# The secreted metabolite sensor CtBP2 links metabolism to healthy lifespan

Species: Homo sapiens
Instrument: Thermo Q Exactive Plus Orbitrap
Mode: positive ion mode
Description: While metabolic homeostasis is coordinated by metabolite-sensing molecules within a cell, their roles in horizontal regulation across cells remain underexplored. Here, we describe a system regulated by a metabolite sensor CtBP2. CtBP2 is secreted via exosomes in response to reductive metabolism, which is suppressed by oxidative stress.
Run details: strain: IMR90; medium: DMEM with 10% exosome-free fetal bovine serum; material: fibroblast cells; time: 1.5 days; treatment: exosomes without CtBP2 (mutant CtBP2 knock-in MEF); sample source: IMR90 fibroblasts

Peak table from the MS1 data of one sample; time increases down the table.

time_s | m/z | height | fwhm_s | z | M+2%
373 | 174.118 | 2.2e4 | 3 | 2 | -
373 | 100.112 | 2.2e4 | 2 | - | -
373 | 347.228 | 1.8e4 | 3 | - | -
374 | 116.107 | 1.1e5 | 2 | 1 | -
375 | 118.122 | 8.0e4 | 3 | 1 | -
375 | 180.136 | 1.6e4 | 3 | 2 | -
375 | 261.155 | 1.4e4 | 3 | 1 | -
375 | 184.618 | 1.7e4 | 2 | - | -
375 | 218.138 | 1.5e4 | 43 | - | -
376 | 191.594 | 1.2e5 | 3 | 2 | -
376 | 113.060 | 1.2e4 | 6 | - | -
376 | 132.077 | 9.0e4 | 3 | - | -
377 | 127.050 | 2.9e4 | 2 | - | -
377 | 174.087 | 1.8e4 | 2 | - | -
377 | 101.060 | 5.6e4 | 3 | 1 | -
377 | 100.076 | 3.5e4 | 3 | - | -
378 | 739.107 | 5.8e4 | 3 | 1 | -
378 | 119.089 | 4.4e4 | 3 | 1 | -
378 | 141.091 | 1.4e4 | 4 | - | -
378 | 272.459 | 1.2e4 | 2 | 3 | -
378 | 408.185 | 1.2e4 | 3 | 2 | -
378 | 194.139 | 2.5e4 | 3 | 2 | -
379 | 180.100 | 1.2e4 | 3 | - | -
380 | 187.144 | 2.8e4 | 3 | 2 | -
380 | 229.129 | 2.5e4 | 2 | 1 | -
380 | 157.086 | 1.3e4 | 48 | 1 | -
381 | 141.066 | 1.3e4 | 3 | - | -
381 | 148.097 | 5.4e4 | 2 | - | -
381 | 401.287 | 2.7e4 | 3 | 1 | -
381 | 201.147 | 1.8e4 | 3 | - | -
382 | 221.170 | 7.3e4 | 3 | 2 | -
382 | 396.197 | 3.5e4 | 3 | 1 | -
382 | 188.115 | 1.6e4 | 3 | 2 | -
382 | 234.145 | 1.4e4 | 3 | - | -
382 | 141.091 | 1.4e4 | 4 | - | -
383 | 87.080 | 3.8e4 | 69 | - | -
384 | 168.979 | 4.7e4 | 17 | - | -
384 | 141.091 | 1.4e4 | 13 | - | -
384 | 181.107 | 3.7e4 | 3 | 2 | -
384 | 361.207 | 1.4e4 | 3 | - | -
385 | 177.069 | 2.0e4 | 2 | - | -
385 | 195.123 | 1.9e4 | 3 | 2 | -
385 | 69.113 | 4.8e4 | 27 | - | -
386 | 196.095 | 2.3e4 | 3 | - | -
386 | 633.839 | 1.5e4 | 4 | - | -
386 | 485.358 | 2.5e4 | 3 | 1 | -
386 | 164.128 | 2.2e4 | 3 | - | -
386 | 211.610 | 1.2e4 | 2 | - | -
386 | 633.588 | 1.2e4 | 3 | 2 | -
387 | 150.112 | 6.3e4 | 2 | - | -
387 | 206.600 | 3.6e4 | 2 | 2 | -
388 | 203.102 | 2.7e4 | 3 | - | -
388 | 77.023 | 1.7e4 | 44 | - | -
388 | 444.732 | 1.3e4 | 4 | 2 | -
388 | 144.102 | 4.9e4 | 2 | - | -
388 | 743.102 | 4.7e4 | 3 | 1 | -
388 | 104.071 | 3.1e4 | 2 | - | -
388 | 195.111 | 2.6e4 | 3 | 2 | -
388 | 216.632 | 1.9e4 | 2 | - | -
388 | 146.117 | 1.8e4 | 3 | - | -
388 | 144.063 | 1.4e4 | 2 | - | -
388 | 239.160 | 1.3e4 | 2 | - | -
389 | 173.092 | 5.4e4 | 4 | 1 | -
389 | 188.115 | 4.2e4 | 3 | 2 | -
389 | 294.860 | 4.1e4 | 3 | 3 | -
389 | 139.050 | 2.6e4 | 3 | - | -
389 | 441.787 | 1.3e4 | 3 | 2 | -
389 | 134.081 | 2.7e4 | 3 | - | -
389 | 375.223 | 1.7e4 | 3 | - | -
389 | 141.066 | 1.3e4 | 3 | - | -
390 | 212.618 | 7.9e4 | 2 | - | -
390 | 451.239 | 2.4e4 | 2 | - | -
390 | 161.136 | 1.1e5 | 2 | - | -
390 | 120.065 | 3.7e4 | 3 | - | -
390 | 243.157 | 3.1e4 | 3 | - | -
390 | 155.043 | 2.2e4 | 2 | - | -
390 | 276.155 | 1.2e4 | 2 | - | -
391 | 273.119 | 2.2e4 | 3 | - | -
391 | 175.964 | 1.5e4 | 4 | - | -
391 | 479.245 | 1.4e4 | 3 | - | -
391 | 250.996 | 1.2e4 | 2 | - | -
391 | 236.112 | 1.2e4 | 5 | - | -
391 | 77.036 | 1.0e5 | 4 | - | -
391 | 280.022 | 6.7e4 | 2 | - | -
391 | 74.565 | 5.6e4 | 2 | - | -
391 | 77.557 | 5.3e4 | 3 | - | -
391 | 156.076 | 4.6e4 | 7 | 1 | -
391 | 167.092 | 2.2e4 | 3 | - | -
391 | 262.128 | 1.6e4 | 5 | - | -
391 | 232.118 | 1.3e4 | 5 | - | -
392 | 118.086 | 1.4e5 | 23 | - | -
392 | 98.021 | 2.0e4 | 4 | - | -
392 | 250.128 | 1.8e4 | 5 | 1 | -
392 | 325.093 | 1.8e4 | 4 | - | -
392 | 264.050 | 1.5e4 | 3 | - | -
392 | 210.133 | 1.3e4 | 5 | - | -
392 | 466.315 | 1.2e4 | 4 | - | -
392 | 276.144 | 3.5e4 | 5 | 1 | -
392 | 74.565 | 2.9e4 | 3 | - | -
392 | 77.558 | 2.8e4 | 3 | - | -
393 | 280.175 | 2.4e4 | 5 | 1 | -
393 | 264.144 | 2.3e4 | 6 | - | -
393 | 290.159 | 1.6e4 | 5 | - | -
393 | 246.133 | 1.5e4 | 5 | - | -
393 | 234.133 | 1.4e4 | 5 | - | -
394 | 242.641 | 3.8e4 | 6 | 2 | -
394 | 224.128 | 2.8e4 | 16 | 1 | -
394 | 113.995 | 1.6e4 | 4 | - | -
394 | 69.113 | 6.2e4 | 3 | - | -
394 | 262.139 | 3.0e4 | 4 | 1 | -
395 | 484.276 | 1.3e4 | 3 | 1 | -
395 | 175.119 | 1.6e4 | 9 | - | -
396 | 659.984 | 1.3e5 | 2 | 1 | 7
396 | 104.107 | 3.7e4 | 2 | - | -
396 | 137.029 | 1.3e4 | 10 | - | -
396 | 223.142 | 4.5e4 | 4 | 2 | -
397 | 305.124 | 1.5e4 | 3 | 1 | -
398 | 219.626 | 1.4e4 | 5 | - | -
398 | 323.217 | 3.4e4 | 3 | 1 | -
398 | 279.191 | 2.1e4 | 4 | - | -
398 | 164.116 | 1.9e4 | 4 | - | -
398 | 141.091 | 1.4e4 | 6 | - | -
399 | 646.483 | 1.3e5 | 5 | 1 | -
399 | 566.049 | 1.3e5 | 4 | - | -
399 | 754.062 | 1.1e5 | 5 | 3 | -
399 | 646.913 | 1.1e5 | 5 | - | -
399 | 566.174 | 9.3e4 | 5 | - | -
399 | 646.340 | 5.9e4 | 5 | 1 | -
399 | 649.198 | 4.0e4 | 5 | - | -
399 | 147.113 | 1.8e4 | 7 | - | -
399 | 566.550 | 1.2e4 | 5 | - | -
400 | 754.229 | 1.5e5 | 5 | 1 | -
400 | 646.770 | 1.4e5 | 5 | - | -
400 | 131.573 | 1.0e5 | 3 | - | -
400 | 754.563 | 8.4e4 | 5 | - | -
400 | 262.139 | 6.8e4 | 3 | 1 | -
400 | 647.056 | 5.1e4 | 5 | - | -
400 | 503.155 | 5.0e4 | 4 | - | -
400 | 565.673 | 5.0e4 | 5 | 1 | 62
400 | 753.894 | 4.6e4 | 5 | 1 | -
400 | 503.267 | 3.6e4 | 5 | - | -
400 | 503.044 | 3.5e4 | 4 | 3 | -
400 | 647.199 | 3.1e4 | 4 | - | -
400 | 566.425 | 2.9e4 | 4 | - | -
400 | 108.571 | 1.9e4 | 3 | - | -
400 | 503.490 | 1.7e4 | 4 | - | -
400 | 502.933 | 1.5e4 | 4 | - | -
400 | 565.799 | 1.2e5 | 4 | 2 | -
400 | 568.049 | 7.1e4 | 4 | - | -
400 | 648.911 | 6.8e4 | 5 | - | -
400 | 567.798 | 5.9e4 | 5 | 2 | -
400 | 757.228 | 4.8e4 | 4 | - | -
400 | 568.174 | 4.3e4 | 4 | - | -
400 | 504.933 | 2.7e4 | 4 | - | -
400 | 505.044 | 2.1e4 | 3 | - | -
400 | 649.484 | 1.9e4 | 4 | - | -
401 | 756.894 | 7.8e4 | 5 | 1 | -
401 | 567.923 | 7.4e4 | 4 | - | -
401 | 649.055 | 7.0e4 | 5 | - | -
401 | 756.727 | 6.8e4 | 5 | 3 | -
401 | 648.768 | 5.5e4 | 5 | 1 | -
401 | 161.092 | 3.9e4 | 3 | - | -
401 | 649.341 | 3.1e4 | 4 | - | -
401 | 69.113 | 2.9e4 | 4 | - | -
401 | 756.560 | 2.8e4 | 5 | 1 | -
401 | 648.625 | 2.7e4 | 4 | - | -
401 | 504.821 | 2.1e4 | 4 | 3 | -
401 | 490.213 | 1.8e4 | 3 | 2 | -
401 | 106.050 | 1.6e4 | 3 | - | -
401 | 327.144 | 1.7e4 | 3 | 3 | -
401 | 568.424 | 1.6e4 | 5 | - | -
401 | 241.129 | 1.5e4 | 3 | 2 | -
402 | 236.642 | 2.6e4 | 3 | - | -
402 | 454.203 | 1.7e4 | 3 | - | -
402 | 476.526 | 1.4e4 | 4 | 2 | -
402 | 476.275 | 1.2e4 | 3 | 2 | -
402 | 167.013 | 3.1e4 | 22 | - | -
402 | 524.957 | 2.5e4 | 3 | 3 | -
402 | 393.970 | 1.7e4 | 3 | - | -
402 | 248.113 | 1.5e4 | 3 | 2 | -
402 | 279.686 | 1.2e4 | 3 | - | -
403 | 661.059 | 8.7e4 | 4 | - | -
403 | 69.113 | 3.5e4 | 6 | - | -
403 | 534.536 | 1.6e4 | 3 | 2 | -
403 | 534.285 | 1.2e4 | 3 | 2 | -
403 | 771.066 | 1.4e5 | 4 | - | -
403 | 660.772 | 1.3e5 | 4 | 1 | -
403 | 660.916 | 1.3e5 | 4 | - | -
403 | 659.984 | 9.6e4 | 4 | 2 | -
403 | 578.176 | 6.4e4 | 4 | 2 | -
403 | 661.202 | 5.3e4 | 4 | - | -
403 | 578.051 | 3.6e4 | 3 | 1 | -
403 | 514.157 | 1.8e4 | 5 | - | -
403 | 232.621 | 1.6e4 | 3 | - | -
403 | 514.046 | 1.5e4 | 4 | 3 | -
403 | 230.660 | 1.3e4 | 3 | - | -
403 | 578.928 | 1.2e4 | 4 | - | -
403 | 464.234 | 1.2e4 | 3 | - | -
403 | 172.097 | 1.2e4 | 3 | - | -
404 | 660.629 | 1.1e5 | 4 | 1 | -
